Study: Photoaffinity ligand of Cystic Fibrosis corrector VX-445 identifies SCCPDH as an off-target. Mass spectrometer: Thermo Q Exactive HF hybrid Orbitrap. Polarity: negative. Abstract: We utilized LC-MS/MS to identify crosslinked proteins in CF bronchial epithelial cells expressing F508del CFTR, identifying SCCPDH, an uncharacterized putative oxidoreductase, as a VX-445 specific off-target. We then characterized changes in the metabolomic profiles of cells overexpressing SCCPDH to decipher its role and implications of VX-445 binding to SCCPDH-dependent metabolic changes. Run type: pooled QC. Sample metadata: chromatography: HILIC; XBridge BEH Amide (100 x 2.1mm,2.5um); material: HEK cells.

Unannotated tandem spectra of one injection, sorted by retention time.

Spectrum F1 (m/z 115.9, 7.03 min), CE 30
peaks <- data.frame(mz = c(55.8, 71.7, 89.0, 99.3, 99.9, 102.7, 116.0),
  intensity = c(144, 131, 335, 141, 1000, 159, 563))

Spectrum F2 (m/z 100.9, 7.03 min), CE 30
peaks <- data.frame(mz = c(55.5, 91.9, 100.9),
  intensity = c(34, 38, 1000))

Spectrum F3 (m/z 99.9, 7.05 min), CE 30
peaks <- data.frame(mz = c(59.5, 69.7, 71.0, 95.9, 99.9),
  intensity = c(45, 41, 40, 45, 1000))

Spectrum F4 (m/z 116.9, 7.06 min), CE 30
peaks <- data.frame(mz = c(73.0, 99.9, 116.9),
  intensity = c(9, 270, 1000))

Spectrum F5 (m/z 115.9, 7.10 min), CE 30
peaks <- data.frame(mz = c(50.7, 89.0, 99.9, 105.9, 115.9, 116.0),
  intensity = c(120, 269, 1000, 137, 179, 329))

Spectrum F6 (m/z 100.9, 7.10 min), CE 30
peaks <- data.frame(mz = c(54.8, 100.9),
  intensity = c(40, 1000))

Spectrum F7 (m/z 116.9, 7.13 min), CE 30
peaks <- data.frame(mz = c(56.0, 77.0, 99.9, 116.9),
  intensity = c(8, 9, 247, 1000))

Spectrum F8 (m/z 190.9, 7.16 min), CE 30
peaks <- data.frame(mz = c(54.5, 59.0, 59.7, 61.7, 79.0, 87.9, 88.1, 93.0, 102.9, 146.9, 154.9, 171.0),
  intensity = c(50, 64, 55, 46, 55, 51, 56, 59, 1000, 176, 50, 93))

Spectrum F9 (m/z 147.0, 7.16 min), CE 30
peaks <- data.frame(mz = c(62.0, 69.0, 69.5, 81.4, 102.9, 115.7, 147.0, 147.0),
  intensity = c(1000, 95, 112, 74, 212, 88, 135, 79))

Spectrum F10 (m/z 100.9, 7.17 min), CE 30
peaks <- data.frame(mz = c(69.6, 80.8, 82.7, 100.9),
  intensity = c(40, 39, 38, 1000))

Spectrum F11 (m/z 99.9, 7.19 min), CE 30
peaks <- data.frame(mz = c(50.2, 51.4, 51.9, 53.1, 70.4, 71.3, 79.0, 99.9),
  intensity = c(43, 44, 42, 36, 41, 42, 44, 1000))

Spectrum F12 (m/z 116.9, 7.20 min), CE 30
peaks <- data.frame(mz = c(99.9, 116.9),
  intensity = c(231, 1000))

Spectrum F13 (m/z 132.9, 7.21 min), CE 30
peaks <- data.frame(mz = c(50.7, 55.0, 62.7, 68.7, 84.0, 86.2, 93.9, 94.8, 111.2, 116.1, 118.2, 128.5, 129.1, 132.9),
  intensity = c(48, 47, 51, 46, 50, 48, 50, 51, 52, 48, 47, 50, 47, 1000))

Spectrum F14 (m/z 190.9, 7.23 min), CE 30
peaks <- data.frame(mz = c(59.0, 83.9, 87.9, 89.9, 96.0, 102.9, 105.8, 143.0, 146.9, 148.1, 167.9, 171.0),
  intensity = c(74, 42, 66, 47, 46, 1000, 61, 84, 245, 52, 57, 74))

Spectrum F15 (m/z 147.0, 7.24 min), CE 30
peaks <- data.frame(mz = c(53.0, 59.0, 61.0, 62.0, 69.0, 79.9, 87.9, 102.9, 147.0),
  intensity = c(76, 132, 79, 1000, 99, 96, 111, 146, 134))

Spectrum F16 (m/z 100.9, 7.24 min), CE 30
peaks <- data.frame(mz = c(50.0, 62.0, 68.4, 72.3, 84.2, 100.9),
  intensity = c(45, 34, 36, 32, 50, 1000))

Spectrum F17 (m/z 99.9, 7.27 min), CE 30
peaks <- data.frame(mz = c(52.9, 62.4, 62.8, 63.1, 63.2, 87.4, 87.9, 99.9),
  intensity = c(38, 48, 41, 38, 43, 39, 40, 1000))

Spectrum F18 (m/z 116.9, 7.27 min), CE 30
peaks <- data.frame(mz = c(56.0, 63.5, 64.1, 73.0, 73.6, 99.9, 116.9),
  intensity = c(10, 11, 10, 11, 12, 239, 1000))

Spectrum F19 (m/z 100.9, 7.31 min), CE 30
peaks <- data.frame(mz = c(99.9, 100.9),
  intensity = c(921, 1000))

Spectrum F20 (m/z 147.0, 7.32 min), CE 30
peaks <- data.frame(mz = c(62.0, 69.0, 87.9, 102.9, 104.4, 104.6, 111.8, 114.9, 121.6, 147.0),
  intensity = c(1000, 135, 124, 167, 87, 95, 85, 98, 84, 206))

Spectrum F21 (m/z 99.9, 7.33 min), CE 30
peaks <- data.frame(mz = c(50.3, 60.9, 77.5, 99.9),
  intensity = c(56, 44, 50, 1000))

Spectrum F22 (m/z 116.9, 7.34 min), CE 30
peaks <- data.frame(mz = c(73.0, 74.0, 78.1, 99.9, 104.9, 116.9, 117.0),
  intensity = c(12, 20, 7, 234, 8, 1000, 9))

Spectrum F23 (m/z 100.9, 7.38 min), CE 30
peaks <- data.frame(mz = c(50.3, 57.3, 98.0, 100.9, 100.9),
  intensity = c(58, 45, 58, 131, 1000))

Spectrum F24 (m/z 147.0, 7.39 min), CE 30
peaks <- data.frame(mz = c(62.0, 68.1, 69.0, 102.9, 118.3, 119.2, 123.9, 147.0),
  intensity = c(1000, 89, 120, 217, 91, 86, 90, 251))

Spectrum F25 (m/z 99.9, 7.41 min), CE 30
peaks <- data.frame(mz = c(60.1, 63.5, 69.8, 73.3, 77.1, 99.9),
  intensity = c(61, 69, 71, 67, 87, 1000))

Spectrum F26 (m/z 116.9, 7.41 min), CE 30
peaks <- data.frame(mz = c(72.0, 99.9, 108.1, 116.9),
  intensity = c(10, 270, 9, 1000))

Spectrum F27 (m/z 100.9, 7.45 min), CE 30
peaks <- data.frame(mz = c(63.1, 81.6, 97.5, 100.9, 100.9),
  intensity = c(82, 99, 88, 99, 1000))

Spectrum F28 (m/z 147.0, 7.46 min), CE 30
peaks <- data.frame(mz = c(53.4, 56.6, 62.0, 69.0, 74.7, 102.9, 147.0),
  intensity = c(58, 53, 1000, 119, 65, 125, 134))

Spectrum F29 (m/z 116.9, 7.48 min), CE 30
peaks <- data.frame(mz = c(55.9, 92.0, 99.9, 116.9),
  intensity = c(8, 8, 238, 1000))

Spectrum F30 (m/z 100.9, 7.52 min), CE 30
peaks <- data.frame(mz = c(99.9, 100.9, 100.9),
  intensity = c(1000, 130, 980))

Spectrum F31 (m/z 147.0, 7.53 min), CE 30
peaks <- data.frame(mz = c(58.1, 59.0, 62.0, 93.2, 102.9, 147.0),
  intensity = c(110, 180, 1000, 110, 205, 198))

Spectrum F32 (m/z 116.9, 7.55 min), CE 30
peaks <- data.frame(mz = c(52.5, 53.7, 54.6, 65.1, 73.6, 99.9, 116.9),
  intensity = c(11, 11, 11, 15, 11, 239, 1000))

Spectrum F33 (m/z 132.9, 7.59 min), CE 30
peaks <- data.frame(mz = c(50.1, 74.6, 87.6, 91.5, 108.7, 109.4, 121.7, 129.5, 132.9),
  intensity = c(60, 46, 45, 59, 55, 50, 50, 54, 1000))

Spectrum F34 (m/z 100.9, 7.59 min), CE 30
peaks <- data.frame(mz = c(55.7, 64.1, 79.6, 83.5, 87.0, 89.5, 100.9),
  intensity = c(67, 72, 73, 63, 68, 75, 1000))

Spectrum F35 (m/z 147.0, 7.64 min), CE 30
peaks <- data.frame(mz = c(62.0, 89.0, 90.9, 99.6, 102.9, 123.9, 132.6, 140.9, 147.0),
  intensity = c(1000, 106, 104, 135, 300, 118, 122, 109, 150))

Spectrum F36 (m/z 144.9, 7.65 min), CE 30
peaks <- data.frame(mz = c(59.9, 61.1, 62.2, 93.8, 104.5, 115.9, 131.6),
  intensity = c(512, 512, 551, 628, 616, 1000, 577))

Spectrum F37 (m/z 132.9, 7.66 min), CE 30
peaks <- data.frame(mz = c(63.8, 70.0, 70.8, 99.0, 113.3, 132.9),
  intensity = c(39, 41, 39, 45, 46, 1000))

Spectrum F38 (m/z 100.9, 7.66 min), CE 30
peaks <- data.frame(mz = c(99.9, 100.9),
  intensity = c(1000, 889))

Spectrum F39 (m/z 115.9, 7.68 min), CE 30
peaks <- data.frame(mz = c(61.9, 65.0, 76.3, 88.0, 89.0, 99.9, 116.0),
  intensity = c(241, 535, 274, 273, 820, 1000, 948))

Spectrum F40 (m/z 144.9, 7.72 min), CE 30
peaks <- data.frame(mz = c(57.1, 69.2, 82.5, 110.0, 115.9),
  intensity = c(517, 402, 411, 480, 1000))

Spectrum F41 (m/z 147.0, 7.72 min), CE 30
peaks <- data.frame(mz = c(53.7, 57.7, 62.0, 71.0, 75.0, 79.3, 81.8, 87.9, 102.9, 132.2, 147.0),
  intensity = c(92, 91, 1000, 92, 114, 89, 98, 115, 321, 105, 130))

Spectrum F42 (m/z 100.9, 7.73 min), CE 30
peaks <- data.frame(mz = c(56.0, 64.7, 65.3, 100.9, 100.9),
  intensity = c(63, 53, 57, 130, 1000))

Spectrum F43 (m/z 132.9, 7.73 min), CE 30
peaks <- data.frame(mz = c(75.7, 91.2, 113.6, 132.9),
  intensity = c(50, 61, 53, 1000))

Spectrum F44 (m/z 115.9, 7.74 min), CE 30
peaks <- data.frame(mz = c(63.3, 66.7, 86.0, 89.0, 99.9, 116.0),
  intensity = c(194, 210, 195, 892, 1000, 748))

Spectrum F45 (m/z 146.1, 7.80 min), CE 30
peaks <- data.frame(mz = c(102.1, 128.0, 146.0),
  intensity = c(1000, 373, 140))

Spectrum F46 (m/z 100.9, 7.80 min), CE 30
peaks <- data.frame(mz = c(52.7, 100.9, 100.9),
  intensity = c(59, 136, 1000))

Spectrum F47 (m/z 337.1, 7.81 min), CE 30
peaks <- data.frame(mz = c(102.1, 128.0, 146.0, 168.0, 319.0, 337.1),
  intensity = c(175, 270, 1000, 45, 54, 168))

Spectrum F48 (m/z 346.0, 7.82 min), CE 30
peaks <- data.frame(mz = c(79.0, 103.9, 173.0, 184.0, 200.0, 215.0, 217.0, 228.0, 256.0, 259.0, 284.0, 311.0, 328.0, 346.0),
  intensity = c(322, 668, 454, 415, 354, 625, 492, 351, 312, 1000, 618, 580, 552, 307))

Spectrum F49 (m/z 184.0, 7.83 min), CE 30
peaks <- data.frame(mz = c(56.6, 57.2, 63.0, 84.9, 98.0, 99.2, 99.9, 100.9, 115.9, 127.1, 135.1, 140.0, 166.0, 180.8),
  intensity = c(39, 40, 38, 81, 159, 40, 1000, 73, 316, 39, 38, 66, 80, 40))

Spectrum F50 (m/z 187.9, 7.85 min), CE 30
peaks <- data.frame(mz = c(50.9, 51.7, 57.1, 84.9, 93.7, 99.9, 115.9, 116.9),
  intensity = c(188, 182, 204, 293, 217, 1000, 723, 295))

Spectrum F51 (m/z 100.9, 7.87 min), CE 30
peaks <- data.frame(mz = c(63.8, 72.8, 73.0, 79.1, 79.5, 100.9),
  intensity = c(82, 87, 81, 79, 118, 1000))

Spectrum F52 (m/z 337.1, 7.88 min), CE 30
peaks <- data.frame(mz = c(102.1, 128.0, 146.0, 209.5, 319.0, 337.1),
  intensity = c(163, 215, 1000, 56, 57, 173))

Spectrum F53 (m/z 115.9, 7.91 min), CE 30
peaks <- data.frame(mz = c(52.7, 57.0, 58.6, 65.0, 80.3, 87.8, 89.0, 99.9, 113.5, 116.0),
  intensity = c(149, 133, 150, 147, 147, 161, 416, 1000, 173, 374))

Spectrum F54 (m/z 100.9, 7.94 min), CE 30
peaks <- data.frame(mz = c(53.3, 56.3, 65.0, 75.3, 100.9, 100.9),
  intensity = c(65, 64, 70, 72, 80, 1000))

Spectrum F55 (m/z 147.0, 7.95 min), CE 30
peaks <- data.frame(mz = c(54.0, 62.0, 86.8, 87.9, 90.9, 102.9, 103.1, 120.7, 147.0),
  intensity = c(119, 1000, 112, 117, 115, 164, 204, 105, 133))

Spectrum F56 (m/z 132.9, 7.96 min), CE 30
peaks <- data.frame(mz = c(64.7, 85.1, 96.9, 132.9),
  intensity = c(61, 60, 65, 1000))

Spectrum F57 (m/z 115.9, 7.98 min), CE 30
peaks <- data.frame(mz = c(83.4, 88.5, 89.0, 90.5, 92.4, 99.9, 108.6, 116.0),
  intensity = c(253, 235, 975, 224, 210, 1000, 233, 769))

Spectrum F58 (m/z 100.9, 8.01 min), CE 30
peaks <- data.frame(mz = c(54.8, 54.9, 64.8, 65.0, 80.0, 82.4, 97.2, 100.9, 100.9),
  intensity = c(67, 62, 61, 66, 62, 68, 75, 132, 1000))

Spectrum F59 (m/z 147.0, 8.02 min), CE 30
peaks <- data.frame(mz = c(62.0, 67.7, 87.9, 102.9, 128.5, 147.0),
  intensity = c(1000, 76, 132, 199, 87, 142))

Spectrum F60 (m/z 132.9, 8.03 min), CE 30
peaks <- data.frame(mz = c(58.3, 61.7, 76.9, 82.9, 126.4, 132.9, 133.0),
  intensity = c(48, 48, 47, 48, 42, 1000, 56))

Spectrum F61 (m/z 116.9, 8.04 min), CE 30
peaks <- data.frame(mz = c(67.7, 70.7, 94.9, 96.7, 99.9, 112.6, 116.9, 116.9),
  intensity = c(12, 15, 12, 15, 260, 13, 12, 1000))

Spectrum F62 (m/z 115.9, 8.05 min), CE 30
peaks <- data.frame(mz = c(61.8, 65.2, 76.0, 79.4, 80.8, 80.9, 89.0, 99.9, 116.0),
  intensity = c(160, 153, 182, 168, 149, 163, 348, 1000, 435))

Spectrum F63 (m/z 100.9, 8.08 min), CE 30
peaks <- data.frame(mz = c(63.9, 75.9, 100.9),
  intensity = c(67, 62, 1000))

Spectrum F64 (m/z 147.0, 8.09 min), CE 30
peaks <- data.frame(mz = c(51.3, 62.0, 72.7, 79.1, 90.6, 94.2, 102.9, 103.9, 114.5, 137.8, 138.6, 147.0),
  intensity = c(71, 1000, 70, 68, 81, 68, 153, 67, 77, 64, 73, 132))

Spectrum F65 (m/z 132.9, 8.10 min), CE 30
peaks <- data.frame(mz = c(81.0, 132.9),
  intensity = c(42, 1000))

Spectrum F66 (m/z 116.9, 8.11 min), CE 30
peaks <- data.frame(mz = c(57.6, 57.8, 80.5, 93.4, 99.5, 99.9, 104.6, 115.3, 116.9),
  intensity = c(14, 12, 12, 13, 12, 258, 11, 12, 1000))

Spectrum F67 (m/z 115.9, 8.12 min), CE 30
peaks <- data.frame(mz = c(57.8, 60.1, 89.0, 99.9, 116.0),
  intensity = c(204, 219, 780, 1000, 541))

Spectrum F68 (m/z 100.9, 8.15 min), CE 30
peaks <- data.frame(mz = c(56.3, 56.4, 56.8, 59.3, 63.3, 84.1, 88.8, 100.9),
  intensity = c(51, 39, 44, 43, 51, 48, 44, 1000))

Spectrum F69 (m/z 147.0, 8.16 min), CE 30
peaks <- data.frame(mz = c(54.3, 62.0, 67.6, 87.9, 93.5, 102.9, 147.0),
  intensity = c(74, 1000, 74, 111, 75, 171, 121))

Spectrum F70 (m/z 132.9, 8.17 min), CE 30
peaks <- data.frame(mz = c(71.4, 80.5, 112.9, 132.9, 132.9),
  intensity = c(54, 49, 52, 1000, 46))

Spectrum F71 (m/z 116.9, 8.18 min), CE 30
peaks <- data.frame(mz = c(58.9, 71.5, 99.9, 116.9),
  intensity = c(11, 11, 275, 1000))

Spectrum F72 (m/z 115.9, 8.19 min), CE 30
peaks <- data.frame(mz = c(56.3, 65.1, 70.7, 89.0, 92.6, 99.9, 116.0),
  intensity = c(194, 196, 280, 730, 215, 1000, 821))

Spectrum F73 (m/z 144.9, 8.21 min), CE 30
peaks <- data.frame(mz = c(61.0, 73.4, 100.9, 105.0),
  intensity = c(1000, 947, 978, 995))

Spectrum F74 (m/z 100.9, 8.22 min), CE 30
peaks <- data.frame(mz = c(60.0, 77.1, 96.1, 100.9, 100.9),
  intensity = c(73, 75, 80, 128, 1000))

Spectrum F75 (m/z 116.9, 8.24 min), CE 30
peaks <- data.frame(mz = c(52.5, 57.2, 63.7, 97.1, 99.9, 116.9),
  intensity = c(14, 12, 16, 13, 276, 1000))

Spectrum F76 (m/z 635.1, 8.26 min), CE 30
peaks <- data.frame(mz = c(143.0, 150.0, 167.0, 181.1, 207.0, 221.1, 238.1, 250.1, 253.0, 294.1, 306.1, 328.1, 328.1),
  intensity = c(31, 30, 37, 45, 30, 39, 106, 41, 33, 72, 40, 1000, 33))

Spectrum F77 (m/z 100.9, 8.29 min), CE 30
peaks <- data.frame(mz = c(50.4, 58.6, 74.2, 75.9, 83.1, 100.9),
  intensity = c(124, 135, 119, 119, 128, 1000))

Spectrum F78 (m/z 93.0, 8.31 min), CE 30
peaks <- data.frame(mz = c(51.3, 51.9, 65.0, 65.4, 66.0, 76.4, 93.0, 93.0),
  intensity = c(108, 131, 411, 148, 144, 141, 1000, 790))

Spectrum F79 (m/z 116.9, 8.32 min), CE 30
peaks <- data.frame(mz = c(99.9, 116.9),
  intensity = c(253, 1000))

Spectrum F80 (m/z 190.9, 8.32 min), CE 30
peaks <- data.frame(mz = c(59.0, 85.0, 87.0, 87.9, 98.5, 102.9, 105.0, 111.0, 127.7, 143.0, 146.9, 166.2, 171.0, 191.0),
  intensity = c(72, 98, 142, 74, 61, 1000, 85, 359, 61, 75, 105, 66, 184, 96))

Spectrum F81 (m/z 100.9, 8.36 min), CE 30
peaks <- data.frame(mz = c(76.3, 87.7, 100.9, 100.9),
  intensity = c(99, 104, 163, 1000))

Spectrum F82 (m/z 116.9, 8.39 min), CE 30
peaks <- data.frame(mz = c(51.0, 99.9, 116.9),
  intensity = c(7, 229, 1000))

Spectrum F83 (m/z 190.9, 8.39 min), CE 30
peaks <- data.frame(mz = c(52.7, 59.0, 65.6, 73.9, 77.5, 87.9, 94.3, 102.9, 105.0, 112.1, 143.0, 146.9, 171.0, 191.0),
  intensity = c(48, 57, 62, 54, 53, 62, 60, 1000, 79, 55, 63, 156, 120, 65))

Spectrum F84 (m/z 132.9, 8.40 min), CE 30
peaks <- data.frame(mz = c(70.0, 71.0, 76.1, 100.4, 115.0, 132.9),
  intensity = c(66, 110, 56, 62, 174, 1000))

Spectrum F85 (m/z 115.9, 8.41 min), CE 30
peaks <- data.frame(mz = c(50.4, 53.6, 54.1, 62.0, 82.4, 89.0, 99.9, 116.0),
  intensity = c(142, 136, 156, 133, 135, 411, 1000, 400))

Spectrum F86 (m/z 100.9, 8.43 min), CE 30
peaks <- data.frame(mz = c(52.6, 71.4, 100.9, 100.9),
  intensity = c(105, 109, 148, 1000))

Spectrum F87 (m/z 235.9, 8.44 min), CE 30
peaks <- data.frame(mz = c(79.9, 95.6, 97.5, 103.9, 140.8, 145.2, 146.9, 159.6),
  intensity = c(250, 287, 234, 1000, 292, 246, 301, 246))

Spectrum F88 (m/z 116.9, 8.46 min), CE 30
peaks <- data.frame(mz = c(73.6, 83.7, 99.9, 116.9, 117.0),
  intensity = c(12, 13, 292, 1000, 13))

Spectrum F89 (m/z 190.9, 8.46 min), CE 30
peaks <- data.frame(mz = c(58.6, 59.0, 59.2, 72.3, 87.9, 88.9, 91.9, 102.9, 141.0, 146.9, 162.9, 171.0, 191.0),
  intensity = c(62, 102, 49, 57, 52, 61, 63, 1000, 80, 246, 78, 123, 69))

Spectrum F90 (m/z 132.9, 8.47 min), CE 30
peaks <- data.frame(mz = c(71.0, 73.6, 76.8, 99.1, 103.5, 103.9, 115.0, 132.9),
  intensity = c(73, 64, 67, 83, 64, 59, 67, 1000))

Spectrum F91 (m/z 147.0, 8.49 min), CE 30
peaks <- data.frame(mz = c(62.0, 74.2, 87.9, 90.9, 102.9, 123.9, 147.0),
  intensity = c(1000, 99, 194, 103, 225, 89, 137))
